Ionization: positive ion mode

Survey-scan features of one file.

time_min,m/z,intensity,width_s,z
15.03,256.917,1.6e1,5,-
15.04,144.980,4.9e1,4,-
15.04,583.584,2.5e1,4,-
15.04,571.513,1.3e1,4,-
15.04,576.545,5.8e1,13,-
15.04,560.516,4.6e1,4,-
15.04,686.644,2.0e1,5,-
15.04,519.458,2.0e1,3,-
15.04,156.987,1.9e1,4,-
15.04,456.452,1.9e1,4,-
15.04,555.560,1.7e1,4,-
15.04,178.990,1.3e1,5,-
15.04,442.440,1.1e1,5,-
15.04,102.130,1.0e1,3,-
15.05,608.599,5.4e1,3,-
15.05,506.468,4.7e1,10,-
15.05,521.491,3.1e1,11,-
15.05,483.460,2.4e1,6,-
15.05,399.308,1.4e1,5,-
15.06,562.524,6.4e1,5,-
15.06,674.649,3.5e1,13,-
15.06,614.557,2.7e1,5,-
15.06,507.466,2.7e1,5,-
15.06,581.580,2.4e1,3,-
15.06,670.629,2.1e1,4,-
15.06,663.667,2.1e1,6,-
15.06,603.407,2.0e1,3,-
15.07,494.466,5.3e1,13,-
15.07,546.496,5.1e1,20,-
15.07,492.452,3.4e1,5,-
15.07,504.457,3.2e1,8,-
15.07,549.521,2.8e1,6,-
15.07,623.622,2.4e1,4,-
15.07,631.602,2.2e1,5,-
15.07,478.428,2.1e1,3,-
15.07,679.691,1.7e1,4,-
15.07,167.983,1.5e1,8,-
15.08,566.557,5.9e1,9,-
15.08,602.558,4.4e1,6,-
15.08,188.973,1.8e1,5,-
15.08,113.517,1.7e1,11,-
15.09,646.617,4.3e1,7,-
15.09,572.518,3.4e1,5,-
15.09,525.511,3.1e1,8,-
15.09,554.428,2.7e1,5,-
15.09,527.540,2.2e1,7,-
15.09,102.503,1.2e1,4,-
15.09,551.537,3.8e1,7,-
15.09,605.580,3.0e1,9,-
15.09,497.472,2.6e1,4,-
15.09,591.555,2.3e1,4,-
15.09,542.466,1.9e1,3,-
15.09,467.433,1.0e1,6,-
15.10,100.011,7.0e1,34,-
15.10,554.565,5.2e1,9,-
15.10,468.456,3.6e1,4,-
15.10,616.568,2.9e1,3,-
15.10,535.491,2.5e1,7,-
15.10,455.439,1.3e1,3,-
15.10,125.971,1.2e1,4,-
15.11,618.584,5.2e1,8,1
15.11,540.547,5.2e1,4,-
15.11,505.251,3.8e1,8,-
15.11,672.646,3.2e1,12,-
15.11,649.645,2.7e1,10,-
15.11,595.595,2.7e1,8,-
15.11,137.965,2.3e1,12,-
15.11,690.674,2.1e1,6,-
15.11,661.630,2.1e1,5,-
15.11,493.452,1.4e1,4,-
15.12,559.383,2.7e1,4,-
15.12,659.633,2.3e1,4,-
15.12,113.963,2.2e1,9,-
15.12,101.964,2.1e1,3,-
15.12,485.484,1.9e1,10,-
15.12,111.277,1.8e1,12,-
15.12,684.634,1.4e1,3,-
15.12,102.508,1.2e1,16,-
15.12,732.698,1.0e1,7,-
15.13,580.581,6.9e1,6,-
15.13,609.608,4.3e1,6,-
15.13,650.658,3.8e1,5,-
15.13,575.530,3.4e1,5,-
15.13,117.962,3.3e1,9,-
15.13,639.670,1.7e1,4,-
15.13,154.968,1.7e1,4,-
15.13,295.889,1.4e1,5,-
15.13,274.899,1.4e1,4,-
15.13,487.366,1.1e1,4,-
15.14,592.577,6.1e1,18,-
15.14,553.553,3.4e1,5,-
15.14,544.476,3.1e1,3,-
15.14,587.528,2.1e1,6,-
15.14,683.601,1.3e1,4,-
15.14,713.654,1.1e1,4,-
15.15,592.570,6.0e1,4,-
15.15,482.466,5.2e1,12,-
15.15,138.977,4.1e1,4,-
15.15,547.502,3.6e1,12,-
15.15,245.877,3.3e1,6,-
15.15,525.518,3.2e1,4,-
15.15,519.467,2.3e1,9,-
15.15,573.519,1.8e1,9,-
15.15,629.572,1.7e1,4,-
15.15,703.678,1.4e1,3,-
15.15,540.537,5.3e1,3,-
15.15,588.546,5.0e1,4,-
15.15,634.626,5.0e1,18,-
15.15,632.598,4.7e1,7,-
15.15,539.528,4.0e1,7,-
15.15,100.958,3.6e1,18,-
15.15,470.469,2.9e1,5,-
15.15,478.433,2.3e1,7,-
15.15,583.598,2.0e1,4,-
15.15,156.994,1.6e1,5,-
15.16,144.980,6.3e1,5,-
15.16,616.580,3.9e1,3,-
15.16,558.495,3.9e1,6,1
15.16,586.530,3.9e1,14,-
15.16,468.451,3.6e1,3,-
15.16,113.966,2.5e1,6,-
15.16,495.486,2.2e1,3,-
15.16,716.693,1.8e1,3,-
15.16,673.634,1.5e1,4,-
15.16,714.689,1.4e1,4,-
15.17,506.467,5.5e1,8,-
15.17,568.575,5.1e1,19,-
15.17,603.560,2.1e1,4,-
15.17,539.198,1.1e1,6,-
15.17,404.811,1.0e1,10,-
15.18,646.633,3.7e1,4,-
15.18,466.432,3.5e1,5,-
15.18,615.562,2.0e1,6,-
15.19,145.957,6.2e1,13,-
15.19,498.498,4.4e1,4,-
15.19,492.452,3.7e1,9,-
15.19,523.498,3.7e1,7,-
15.19,595.600,3.1e1,7,-
15.19,601.554,2.5e1,5,-
15.19,684.644,2.2e1,4,-
15.19,500.514,2.2e1,4,-
15.19,542.576,1.8e1,6,-
15.19,742.680,1.3e1,4,-
15.20,142.992,4.6e1,12,-
15.20,662.643,4.4e1,16,-
15.20,549.522,3.4e1,6,-
15.20,183.962,2.2e1,22,-
15.20,732.741,1.7e1,5,-
15.20,145.953,5.8e1,13,-
15.20,574.524,5.7e1,6,-
15.20,526.534,5.3e1,5,-
15.20,521.484,3.4e1,8,-
15.20,631.597,2.5e1,6,-
15.20,573.513,2.1e1,4,-
15.20,712.665,2.0e1,5,-
15.20,527.226,1.1e1,9,-
15.21,535.508,3.9e1,6,-
15.21,640.566,1.7e1,4,-
15.21,702.676,1.7e1,3,-
15.22,580.574,6.4e1,8,1
15.22,618.593,6.0e1,5,-
15.22,648.634,5.3e1,18,-
15.22,101.507,4.5e1,32,-
15.22,616.571,4.3e1,4,-
15.22,676.668,3.4e1,6,-
15.22,585.501,1.7e1,6,-
15.22,124.962,1.5e1,3,-
15.22,436.384,1.3e1,8,-
15.23,596.607,5.4e1,17,-
15.23,663.660,3.2e1,5,-
15.23,682.636,2.0e1,8,-
15.23,167.982,1.8e1,8,-
15.23,626.667,1.6e1,4,-
15.23,713.657,1.1e1,4,-
15.24,110.018,3.4e1,27,-
15.24,635.622,2.9e1,4,-
15.24,575.525,2.8e1,4,-
15.24,146.985,2.8e1,5,-
15.24,103.958,1.9e1,17,-
15.25,369.290,5.3e1,5,-
15.25,480.454,4.5e1,12,-
15.25,644.612,4.1e1,9,-
15.25,537.519,3.5e1,4,-
15.25,678.680,3.3e1,15,-
15.25,689.672,2.1e1,4,-
15.25,545.483,1.7e1,4,-
15.25,573.524,1.5e1,4,-
15.25,467.432,1.4e1,4,-
15.25,102.504,1.4e1,9,-
15.25,313.233,1.2e1,7,-
15.25,650.645,4.7e1,3,-
15.25,628.584,3.3e1,4,-
15.25,100.961,2.6e1,7,-
15.25,188.979,1.1e1,3,-
15.25,172.983,1.1e1,11,-
15.25,528.437,1.0e1,5,-
15.26,494.464,6.1e1,8,-
15.26,506.475,5.9e1,7,-
15.26,471.318,4.2e1,6,-
15.26,136.022,1.6e1,4,-
15.27,518.468,3.7e1,12,-
15.27,530.461,3.1e1,4,-
15.27,688.663,2.8e1,7,-
15.27,440.411,1.5e1,4,-
15.28,574.532,5.3e1,5,-
15.28,138.975,5.1e1,8,-
15.28,101.009,4.1e1,32,-
15.28,663.649,3.3e1,3,-
15.28,245.879,2.9e1,4,-
15.28,519.476,2.2e1,11,-
15.28,422.345,1.9e1,5,-
15.29,496.486,6.5e1,4,-
15.29,145.956,6.0e1,14,-
15.29,630.592,4.7e1,22,-
15.29,600.554,4.4e1,4,-
15.29,525.522,4.4e1,10,-
15.29,567.556,4.1e1,6,-
15.29,595.592,4.1e1,9,-
15.29,577.549,4.1e1,11,-
15.29,539.541,3.5e1,5,-
15.29,505.251,3.4e1,17,-
15.29,619.589,3.2e1,5,-
15.29,665.663,2.5e1,7,-
15.30,561.516,3.3e1,13,-
15.30,456.453,2.2e1,6,-
15.31,672.632,3.6e1,13,-
15.31,535.494,2.7e1,6,-
15.31,601.549,2.3e1,5,-
15.31,493.441,1.9e1,3,-
15.31,178.990,1.9e1,9,-
15.31,458.463,1.3e1,4,-
15.31,636.632,5.7e1,5,-
15.31,142.987,4.5e1,9,-
15.31,466.402,3.4e1,4,-
15.31,146.977,3.4e1,6,-
15.31,509.487,3.2e1,12,-
15.31,478.431,2.9e1,5,-
15.31,245.873,2.8e1,7,-
15.31,156.989,2.8e1,7,-
15.31,643.603,1.9e1,5,-
15.31,516.448,1.8e1,4,-
15.31,481.453,1.6e1,4,-
15.31,476.422,1.5e1,6,-
15.32,494.470,5.7e1,11,-
15.32,115.965,5.1e1,12,-
15.32,586.532,4.3e1,7,-
15.32,558.502,4.3e1,6,-
15.32,638.652,3.7e1,4,-
15.32,647.615,2.8e1,7,-
15.32,284.909,2.3e1,3,-
15.32,101.967,2.2e1,15,-
15.32,687.661,1.9e1,5,-
15.32,488.432,1.5e1,4,-
15.32,341.262,1.0e1,4,-
15.33,650.659,4.4e1,4,-
15.33,569.569,3.5e1,7,-
15.33,556.578,3.2e1,9,-
15.33,718.708,2.7e1,6,-
15.33,113.964,1.9e1,6,-
15.33,483.468,1.8e1,7,-
15.33,302.904,1.5e1,7,-
15.33,730.731,1.2e1,4,-
15.34,621.621,3.7e1,5,-
15.34,666.684,3.3e1,4,-
15.34,575.543,3.0e1,6,-
15.34,668.614,3.0e1,5,-
15.34,117.961,2.8e1,16,-
15.34,690.677,2.7e1,4,-
15.34,483.475,2.4e1,4,-
15.34,100.958,2.2e1,4,-
15.34,444.454,1.4e1,5,-
15.35,610.625,5.5e1,6,-
15.35,532.485,5.2e1,12,-
15.35,665.678,2.4e1,4,-
15.35,559.487,2.4e1,4,-
15.35,673.650,1.9e1,3,-
15.35,167.986,1.6e1,4,-
15.35,136.017,1.3e1,5,-
15.35,385.274,1.1e1,5,-
15.36,427.306,5.7e1,9,-
15.36,662.649,5.0e1,7,-
15.36,454.438,2.1e1,14,-
15.36,599.532,1.8e1,5,-
15.36,556.469,1.7e1,7,-
15.36,399.307,1.5e1,5,-
15.36,632.608,5.7e1,19,-
15.36,660.643,4.9e1,7,-
15.36,597.609,3.0e1,3,-
15.36,685.651,1.7e1,6,-
15.36,124.962,1.6e1,9,-
15.36,224.995,1.6e1,3,-
15.37,602.563,5.8e1,18,-
15.37,589.542,3.4e1,11,-
15.37,642.585,3.4e1,3,1
15.37,479.443,1.3e1,3,-
15.38,624.635,6.0e1,2,-
15.38,553.552,5.2e1,8,-
15.38,614.571,4.3e1,4,-
15.38,656.607,3.8e1,12,-
15.38,527.534,3.6e1,19,-
15.38,688.659,3.5e1,4,-
15.38,138.979,3.4e1,12,-
15.38,103.961,1.9e1,8,-
15.39,638.651,6.5e1,3,-
15.39,605.578,4.4e1,11,-
15.39,628.590,3.9e1,6,-
15.39,114.013,2.6e1,17,-
15.39,428.302,1.8e1,9,-
15.39,447.240,1.0e1,6,-
15.40,574.525,6.5e1,11,-
15.40,243.885,5.4e1,3,-
15.40,644.604,5.3e1,8,-
15.40,514.520,3.4e1,7,-
15.40,146.982,3.4e1,11,-
15.40,533.484,3.1e1,5,-
15.40,702.664,2.9e1,6,-
15.40,499.499,1.9e1,7,-
15.41,185.994,1.1e1,4,-
15.42,546.508,6.0e1,5,-
15.42,565.543,5.8e1,7,-
15.42,579.562,5.5e1,14,-
15.42,506.467,5.2e1,14,-
15.42,549.514,5.0e1,17,-
15.42,591.562,4.3e1,11,-
15.42,528.545,3.0e1,3,-
15.42,615.564,2.6e1,4,-
15.42,500.492,2.2e1,5,-
15.42,703.682,1.8e1,6,-
15.42,507.256,1.5e1,4,-
15.42,256.902,1.5e1,4,-
15.42,616.575,5.7e1,8,-
15.42,664.673,4.8e1,7,-
15.42,539.537,4.5e1,7,-
15.42,537.520,4.4e1,4,-
15.42,513.520,3.3e1,13,-
15.42,640.677,1.8e1,6,-
15.43,610.611,6.9e1,3,-
15.43,482.468,6.1e1,37,-
15.43,115.963,4.7e1,9,-
15.43,484.479,4.6e1,7,-
15.43,541.555,3.8e1,5,-
15.43,507.468,3.0e1,5,-
15.43,530.477,2.7e1,10,-
15.43,665.649,2.7e1,4,-
15.43,689.669,2.1e1,6,-
15.43,156.988,2.0e1,4,-
15.43,493.462,1.6e1,9,-
15.43,102.504,1.2e1,9,-
15.43,436.376,1.1e1,7,-
15.44,614.560,4.8e1,4,-
15.44,567.569,4.7e1,10,-
15.44,609.617,4.1e1,6,-
15.44,647.632,2.8e1,5,-
15.44,726.686,2.2e1,4,-
15.45,521.484,3.0e1,10,-
15.45,466.438,2.8e1,2,-
15.45,313.907,1.8e1,8,-
15.46,535.499,4.8e1,10,-
15.46,383.274,4.7e1,11,1
15.46,452.419,1.9e1,5,-
15.46,653.683,1.8e1,4,-
15.47,498.493,5.3e1,4,-
15.47,678.667,5.1e1,5,-
15.47,138.973,3.8e1,6,-
15.47,690.686,3.7e1,6,-
15.47,527.528,3.2e1,7,-
15.47,625.651,2.9e1,4,-
15.47,471.332,2.7e1,3,-
15.47,714.685,2.5e1,4,-
15.47,453.795,2.3e1,7,-
15.47,114.018,1.8e1,9,-
15.47,438.402,1.5e1,6,-
15.47,186.978,5.3e1,11,-
15.47,511.504,4.4e1,11,-
15.47,688.670,4.4e1,14,-
15.47,539.530,4.3e1,3,-
15.47,642.589,3.8e1,7,-
15.47,651.661,3.4e1,12,-
15.47,601.537,2.3e1,7,-
15.47,245.878,2.3e1,5,-
15.47,443.333,1.4e1,7,-
15.47,136.023,1.1e1,7,-
15.48,596.598,7.1e1,10,-
15.48,115.966,5.7e1,12,-
15.48,646.626,5.5e1,5,-
15.48,525.506,3.6e1,4,-
15.48,492.449,3.6e1,7,-
15.48,369.289,2.8e1,3,-
15.48,559.513,2.3e1,5,-
15.48,731.717,1.5e1,5,-
15.48,136.019,1.4e1,6,-
15.49,145.958,5.5e1,7,-
15.49,484.485,4.5e1,5,-
15.49,637.636,3.6e1,11,-
15.49,661.627,3.3e1,3,-
15.50,616.579,5.8e1,4,-
15.50,575.533,3.8e1,4,-
15.50,486.493,3.0e1,7,-
15.51,512.511,6.8e1,14,-
15.51,558.504,4.1e1,9,-
